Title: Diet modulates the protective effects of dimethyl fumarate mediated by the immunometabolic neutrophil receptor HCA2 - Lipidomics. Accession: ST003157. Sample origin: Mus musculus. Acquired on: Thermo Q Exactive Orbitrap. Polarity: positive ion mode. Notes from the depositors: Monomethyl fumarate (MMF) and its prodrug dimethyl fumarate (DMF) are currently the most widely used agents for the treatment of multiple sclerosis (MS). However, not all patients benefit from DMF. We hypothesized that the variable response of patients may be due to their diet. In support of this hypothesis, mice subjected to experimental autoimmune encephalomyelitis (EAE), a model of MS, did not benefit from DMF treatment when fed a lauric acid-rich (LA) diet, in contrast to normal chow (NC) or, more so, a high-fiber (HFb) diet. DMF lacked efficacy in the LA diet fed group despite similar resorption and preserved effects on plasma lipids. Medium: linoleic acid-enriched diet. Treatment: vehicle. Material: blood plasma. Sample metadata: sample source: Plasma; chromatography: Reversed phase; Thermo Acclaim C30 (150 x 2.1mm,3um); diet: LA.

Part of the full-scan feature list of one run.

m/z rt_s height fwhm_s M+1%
1592.598 552 2.2e6 26 -
858.597 555 1.2e7 19 -
1551.620 555 1.1e7 15 132
790.572 555 9.5e6 15 -
2321.686 555 9.4e6 18 151
2334.694 555 7.7e6 15 141
1929.896 555 6.1e6 14 191
1942.898 555 6.1e6 15 217
1172.338 555 5.6e6 18 124
1582.104 555 5.4e6 25 101
1940.899 555 4.2e6 22 -
1933.914 555 3.8e6 25 -
1948.897 555 3.3e6 14 -
2314.184 555 3.3e6 22 -
2326.185 555 3.1e6 14 196
826.594 555 2.3e6 15 -
1956.418 559 1.1e7 14 86
785.527 559 8.9e6 18 -
1577.136 559 8.3e6 18 168
1957.920 559 7.8e6 11 53
2348.204 559 7.8e6 22 197
1566.642 559 6.8e6 11 95
1185.344 559 5.7e6 15 133
2361.705 559 5.2e6 15 -
1161.848 559 4.8e6 19 -
651.532 559 4.6e6 14 -
1982.436 559 3.7e6 18 -
1591.645 559 3.2e6 18 -
1968.411 559 3.1e6 15 155
822.539 559 2.5e6 18 -
2372.711 559 1.9e6 18 184
1621.121 563 1.0e7 15 82
1948.398 563 3.2e6 22 75
2377.704 563 1.6e6 18 -
854.573 566 1.1e7 15 -
717.592 566 1.1e7 15 40
846.598 566 7.2e6 15 57
842.627 570 9.8e6 14 55
690.542 570 5.2e6 14 -
868.640 570 3.6e6 10 -
575.502 574 1.1e7 22 44
1583.173 574 9.8e6 10 82
603.534 574 7.4e6 14 53
1614.142 574 6.9e6 18 124
1549.193 574 4.0e6 10 -
1638.142 574 3.8e6 18 157
1499.175 577 1.0e7 14 -
784.646 577 6.6e6 28 66
1604.168 577 6.4e6 33 -
1601.171 577 6.3e6 15 141
753.557 577 6.3e6 14 -
1505.213 577 5.7e6 14 -
1646.117 577 3.9e6 10 -
1501.102 577 3.8e6 18 -
784.467 577 3.0e6 36 -
751.600 577 2.8e6 14 -
786.666 577 2.1e6 25 -
1664.156 577 1.6e6 22 -
909.545 581 9.9e6 15 52
1576.165 581 9.7e6 18 99
1626.182 581 4.1e6 15 -
1633.123 581 4.1e6 25 104
1504.132 581 4.0e6 21 69
784.703 581 3.0e6 22 -
716.557 581 2.4e6 39 63
786.515 581 2.1e6 32 -
742.538 585 1.3e7 15 42
1550.151 585 8.6e6 11 98
1721.155 585 8.0e6 15 98
1668.194 585 7.4e6 11 -
1693.121 585 3.6e6 19 112
1575.145 585 3.4e6 32 -
1719.130 585 2.6e6 19 82
602.521 585 2.4e6 15 -
1717.118 585 1.8e6 19 -
1580.162 588 1.1e7 22 96
814.610 588 4.1e6 25 -
1502.151 588 3.0e6 14 73
1476.137 588 2.3e6 15 -
743.608 588 1.4e6 14 -
856.582 591 1.2e7 31 -
1606.177 591 8.0e6 18 94
774.544 591 4.7e6 14 50
1605.166 591 4.3e6 36 -
1630.182 591 3.3e6 14 75
1628.160 591 2.5e6 17 -
1666.172 591 2.4e6 14 -
1660.144 591 2.0e6 43 77
1628.660 591 1.9e6 14 -
1617.662 591 1.6e6 14 -
1223.360 591 1.3e6 29 -
826.596 591 1.3e6 17 -
1212.869 591 1.3e6 22 -
788.557 591 1.1e6 21 -
880.591 595 1.1e7 17 52
1647.130 595 4.7e6 32 90
863.563 595 3.9e6 16 56
1211.363 595 2.8e6 35 127
1565.126 595 2.6e6 14 -
1684.140 595 1.3e6 23 -
